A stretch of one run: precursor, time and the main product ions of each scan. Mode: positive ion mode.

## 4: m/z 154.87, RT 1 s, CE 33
80.89:1.5%
92.88:1.6%
94.95:6.4%
96.92:1.2%
98.94:1.9%
107.96:2.3%
108.99:13.4%
110.02:7.2%
111.03:2.5%
112.09:1.5%
113.06:1.7%
119.01:1.5%
121.91:4.8%
122.81:5.2%
125.78:4.0%
127.05:5.6%
135.90:51.6%
136.89:100.0%
138.06:7.2%
154.90:6.5%

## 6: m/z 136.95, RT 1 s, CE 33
118.20:5.0%
118.82:100.0%
136.91:3.0%

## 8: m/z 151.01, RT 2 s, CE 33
89.07:1.7%
106.99:2.2%
108.98:2.0%
117.91:2.1%
122.09:6.8%
123.01:43.1%
124.09:3.9%
131.21:3.0%
131.84:14.7%
132.79:100.0%
134.01:1.2%
150.96:21.1%

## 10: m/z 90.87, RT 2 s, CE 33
61.81:6.1%
72.99:11.8%
74.05:2.2%
90.84:100.0%

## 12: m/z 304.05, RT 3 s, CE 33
111.01:2.6%
199.08:25.0%
285.40:3.8%
286.38:27.8%
286.98:100.0%

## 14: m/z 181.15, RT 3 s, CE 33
131.90:3.9%
132.98:61.2%
134.02:100.0%
134.93:29.6%
135.91:2.7%
148.98:2.1%
153.13:1.7%
160.92:2.0%
161.89:7.3%
162.94:30.6%
164.05:5.1%

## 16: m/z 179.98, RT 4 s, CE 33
119.00:1.1%
121.16:1.5%
122.81:5.8%
131.98:12.8%
132.97:70.6%
134.02:40.0%
134.98:11.0%
137.11:1.4%
138.04:1.9%
144.45:1.8%
145.05:1.2%
146.86:15.2%
150.82:8.0%
152.14:4.2%
160.96:19.6%
162.06:25.5%
163.07:100.0%
164.79:1.7%
180.00:2.8%

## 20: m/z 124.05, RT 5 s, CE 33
56.81:2.1%
67.91:9.8%
78.84:1.9%
94.92:2.5%
105.91:4.8%
106.90:100.0%
123.93:46.8%

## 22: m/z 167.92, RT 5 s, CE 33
83.99:4.4%
84.98:3.8%
94.99:1.6%
97.00:1.2%
106.95:2.3%
108.93:1.4%
111.07:2.1%
118.99:1.5%
120.90:32.0%
121.82:14.0%
123.07:9.0%
124.96:3.4%
125.98:2.2%
129.91:2.3%
130.90:3.6%
131.98:5.9%
134.98:8.8%
136.02:2.7%
138.98:13.2%
140.06:21.5%
141.22:1.4%
148.18:2.5%
148.92:35.2%
149.90:100.0%
150.94:56.9%
152.89:1.3%
168.09:2.9%

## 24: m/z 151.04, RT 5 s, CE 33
88.93:3.9%
94.95:1.2%
103.87:1.3%
105.05:2.5%
106.94:4.9%
109.01:5.7%
117.97:1.0%
121.31:1.7%
122.10:17.4%
123.05:100.0%
124.12:14.9%
131.72:46.1%
132.89:54.5%
133.99:2.5%
134.98:1.7%
151.09:36.2%

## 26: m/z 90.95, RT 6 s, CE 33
61.95:4.8%
72.82:13.1%
73.88:3.6%
90.96:100.0%

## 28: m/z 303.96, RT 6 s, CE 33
111.09:1.3%
199.05:23.5%
286.18:23.3%
286.96:100.0%

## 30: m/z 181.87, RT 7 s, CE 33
133.01:50.7%
134.03:100.0%
135.09:40.2%
135.98:4.8%
148.89:2.8%
153.14:1.1%
160.93:2.0%
162.03:3.4%
163.14:8.5%
163.85:22.1%
164.95:3.8%

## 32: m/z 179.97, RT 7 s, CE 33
105.04:1.1%
122.98:5.0%
132.03:10.4%
132.91:54.7%
134.08:35.6%
135.10:14.0%
136.04:2.5%
137.01:1.1%
144.83:1.6%
146.30:1.4%
146.94:7.8%
147.89:1.9%
149.92:1.2%
150.89:7.0%
152.00:3.1%
153.11:1.7%
160.97:15.3%
162.03:24.8%
163.08:100.0%
165.02:1.2%
180.07:2.4%

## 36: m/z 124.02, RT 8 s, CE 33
57.00:2.0%
67.90:8.1%
78.95:1.7%
80.99:1.3%
94.97:2.7%
106.13:4.5%
107.04:100.0%
123.95:54.2%

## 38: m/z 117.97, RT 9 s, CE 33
71.96:3.1%
74.77:2.0%
84.01:0.5%
85.03:2.0%
89.96:0.9%
98.94:3.4%
99.84:4.5%
100.81:2.8%
117.92:100.0%

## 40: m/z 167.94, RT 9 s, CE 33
83.91:2.1%
84.95:3.3%
102.05:1.0%
105.14:1.8%
106.94:2.4%
109.02:2.2%
111.01:1.8%
117.05:1.3%
120.25:2.0%
120.94:28.0%
122.02:19.6%
122.98:7.3%
123.90:1.9%
124.89:1.8%
125.94:1.5%
129.84:2.0%
130.93:2.9%
131.88:3.3%
132.85:1.3%
135.01:9.8%
135.96:2.3%
138.99:11.3%
140.06:20.5%
148.95:34.0%
149.98:100.0%
151.05:46.9%
152.51:1.2%
168.05:5.2%

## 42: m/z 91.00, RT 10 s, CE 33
61.89:2.5%
72.89:13.6%
73.89:3.7%
90.84:100.0%

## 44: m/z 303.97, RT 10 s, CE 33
111.12:2.2%
198.61:2.2%
199.21:19.0%
285.46:3.6%
286.78:100.0%

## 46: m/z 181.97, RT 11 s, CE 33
133.00:44.3%
134.07:100.0%
134.97:36.0%
135.96:5.2%
148.94:2.0%
160.84:2.0%
161.95:3.1%
163.12:7.0%
163.93:26.1%
164.99:2.8%
181.86:1.3%

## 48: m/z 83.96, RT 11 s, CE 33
82.99:7.1%
83.85:100.0%

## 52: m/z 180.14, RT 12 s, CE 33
123.10:3.8%
132.10:7.9%
132.96:76.7%
134.02:96.8%
135.02:21.1%
136.02:1.0%
137.02:1.1%
144.23:1.0%
145.09:2.6%
146.96:3.8%
148.07:1.8%
150.97:6.6%
151.97:2.6%
160.84:13.1%
161.95:21.4%
162.93:100.0%
180.14:5.2%

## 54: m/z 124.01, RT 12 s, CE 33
56.90:1.7%
67.90:7.6%
78.92:2.2%
80.97:1.5%
94.87:3.8%
106.08:4.7%
106.97:100.0%
123.87:58.0%

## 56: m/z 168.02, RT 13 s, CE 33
83.35:1.1%
84.04:1.2%
84.96:1.6%
96.91:1.4%
102.04:1.2%
107.01:2.3%
109.17:1.3%
111.05:2.1%
120.88:26.6%
122.06:15.6%
123.00:4.9%
124.02:1.3%
124.96:3.5%
126.11:1.6%
131.10:2.6%
132.08:2.1%
134.95:8.5%
135.88:2.0%
139.03:8.2%
140.11:14.6%
148.99:31.6%
149.94:100.0%
151.06:50.9%
152.21:1.7%
168.01:5.1%

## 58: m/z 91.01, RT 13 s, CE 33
61.93:6.6%
72.80:11.8%
74.01:5.7%
90.94:100.0%

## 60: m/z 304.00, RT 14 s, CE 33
111.01:2.2%
198.99:23.1%
286.27:22.0%
287.04:100.0%

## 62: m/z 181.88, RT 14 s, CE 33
132.98:48.2%
134.08:100.0%
135.05:40.5%
135.98:4.7%
148.95:2.1%
153.11:1.2%
160.92:1.6%
162.01:3.6%
163.11:9.9%
163.87:21.9%
164.98:3.3%
180.10:1.4%

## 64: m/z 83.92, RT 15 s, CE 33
82.90:5.3%
83.86:100.0%

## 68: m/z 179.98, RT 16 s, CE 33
123.00:5.1%
131.87:7.1%
132.94:44.7%
134.07:42.6%
134.94:11.7%
135.98:1.4%
136.91:2.2%
143.90:1.1%
145.01:1.5%
146.97:8.0%
148.07:1.9%
150.33:1.8%
151.10:8.3%
152.14:2.7%
160.97:14.3%
161.87:18.4%
163.00:100.0%
164.93:1.4%
180.09:2.0%

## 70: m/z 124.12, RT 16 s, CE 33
56.94:2.1%
67.84:8.5%
78.93:1.4%
94.85:2.6%
106.89:100.0%
123.89:48.2%

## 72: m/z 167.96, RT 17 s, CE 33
83.97:3.4%
84.94:3.5%
92.98:1.8%
96.90:2.1%
106.90:1.9%
109.06:1.3%
110.99:2.4%
120.85:26.9%
122.07:14.4%
123.03:7.9%
123.94:1.0%
124.99:1.9%
125.97:1.9%
129.86:1.4%
131.07:3.3%
131.92:3.4%
132.99:1.5%
135.02:4.9%
135.99:2.4%
137.99:1.3%
139.08:15.3%
140.13:16.9%
148.94:38.2%
149.84:100.0%
151.00:62.5%
152.01:1.0%
167.87:4.3%

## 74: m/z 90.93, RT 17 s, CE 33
61.89:3.3%
72.92:11.2%
91.01:100.0%

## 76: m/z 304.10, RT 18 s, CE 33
111.03:2.3%
199.00:16.4%
285.38:2.1%
286.83:100.0%

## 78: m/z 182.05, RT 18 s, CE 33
105.01:2.8%
133.06:54.1%
134.10:100.0%
135.04:43.2%
136.02:6.2%
148.93:1.8%
152.97:1.4%
161.19:2.2%
162.00:3.1%
163.16:9.0%
163.88:33.4%
164.99:4.0%

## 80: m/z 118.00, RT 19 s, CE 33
71.94:3.4%
73.81:1.2%
74.73:2.0%
84.92:2.0%
90.00:0.9%
91.01:0.5%
98.82:2.6%
99.91:4.7%
100.84:3.0%
118.06:100.0%

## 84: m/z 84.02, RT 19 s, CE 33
82.91:6.6%
83.83:100.0%

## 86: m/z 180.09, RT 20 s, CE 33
123.00:3.2%
132.25:10.2%
133.04:62.5%
134.08:87.6%
135.03:23.3%
136.03:1.8%
136.96:1.5%
144.97:2.3%
146.96:3.7%
147.93:2.1%
151.06:7.4%
152.03:3.8%
160.96:15.2%
162.14:30.6%
163.02:100.0%
164.15:1.3%
165.10:1.4%
180.01:3.1%

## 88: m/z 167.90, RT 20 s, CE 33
84.03:2.9%
84.92:3.4%
96.97:1.5%
106.92:4.3%
107.94:1.2%
109.00:1.6%
109.97:1.2%
110.91:2.1%
117.19:2.0%
120.81:34.3%
121.99:15.9%
122.94:8.2%
124.01:2.8%
125.08:2.4%
125.91:1.9%
130.00:2.6%
131.01:2.6%
131.90:5.0%
135.01:7.7%
135.95:1.6%
137.08:1.4%
137.97:2.4%
139.03:15.3%
140.03:19.4%
148.92:38.5%
149.91:100.0%
150.97:57.6%
168.04:3.6%

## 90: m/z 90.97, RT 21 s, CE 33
61.91:4.9%
72.04:2.5%
73.01:14.6%
74.04:3.9%
90.92:100.0%

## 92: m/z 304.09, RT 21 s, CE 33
110.93:2.2%
198.99:24.0%
285.01:1.4%
286.27:23.2%
286.96:100.0%

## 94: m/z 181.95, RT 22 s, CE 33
132.93:47.5%
134.03:100.0%
134.99:39.2%
135.93:5.4%
148.92:2.1%
153.03:1.1%
153.98:1.1%
160.91:1.4%
161.98:4.3%
163.08:9.9%
163.84:25.2%
165.01:3.9%
180.10:1.0%

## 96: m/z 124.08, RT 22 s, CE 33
56.91:1.9%
67.91:8.8%
78.96:1.7%
94.90:2.9%
106.08:5.8%
106.92:100.0%
123.89:53.9%

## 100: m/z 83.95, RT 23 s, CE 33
82.97:7.0%
83.87:100.0%

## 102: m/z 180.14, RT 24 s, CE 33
122.91:2.3%
124.13:1.2%
132.06:7.5%
133.06:61.7%
134.04:89.2%
135.01:23.1%
136.11:1.8%
137.05:1.4%
144.95:1.7%
146.82:3.3%
147.96:1.5%
149.79:1.0%
151.01:5.6%
152.05:2.9%
153.04:1.1%
160.99:11.3%
161.99:17.7%
163.07:100.0%
180.14:2.8%

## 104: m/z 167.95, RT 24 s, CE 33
60.94:1.4%
83.92:3.9%
84.94:2.8%
93.00:1.7%
96.86:2.0%
107.05:4.0%
109.02:1.4%
111.14:1.5%
120.91:25.8%
121.99:12.9%
123.07:5.4%
123.90:1.1%
125.00:4.5%
126.11:1.5%
129.93:1.1%
131.02:2.3%
132.05:4.9%
135.04:3.2%
136.07:2.7%
138.37:1.9%
139.08:10.3%
140.03:17.0%
141.11:1.7%
148.85:33.9%
149.85:100.0%
151.00:70.2%
152.96:1.1%
168.08:2.9%

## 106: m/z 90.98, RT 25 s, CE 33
61.73:4.0%
72.89:11.1%
73.92:4.2%
90.82:100.0%

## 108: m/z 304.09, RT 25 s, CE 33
110.96:1.8%
199.17:22.9%
285.50:3.2%
286.33:19.9%
286.93:100.0%

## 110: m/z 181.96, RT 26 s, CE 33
133.04:49.1%
134.01:100.0%
135.01:39.4%
136.12:5.3%
148.96:2.1%
153.05:1.3%
160.99:2.3%
162.01:3.5%
163.30:10.0%
164.03:22.5%
165.08:3.1%
180.04:1.0%

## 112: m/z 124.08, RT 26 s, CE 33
56.86:1.4%
67.91:7.5%
79.01:1.3%
94.89:1.7%
106.93:100.0%
123.98:52.2%

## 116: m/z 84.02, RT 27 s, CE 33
83.07:9.7%
83.94:100.0%

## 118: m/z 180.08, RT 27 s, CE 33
118.94:1.1%
121.03:1.1%
122.98:3.6%
132.12:9.8%
133.02:57.8%
134.01:75.8%
135.04:18.9%
136.13:1.5%
136.97:1.1%
145.01:2.1%
146.92:5.0%
148.21:1.5%
150.02:1.0%
151.11:9.1%
152.03:3.5%
160.80:15.6%
161.89:21.8%
162.98:100.0%
180.12:2.8%

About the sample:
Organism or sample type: Nicotiana tabacum
Sample: method: LC-MS positive ion mode, Thermo LTQ; strain: White Burley; material: leaf
Data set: M-CMV infected Nicotiana tabacum
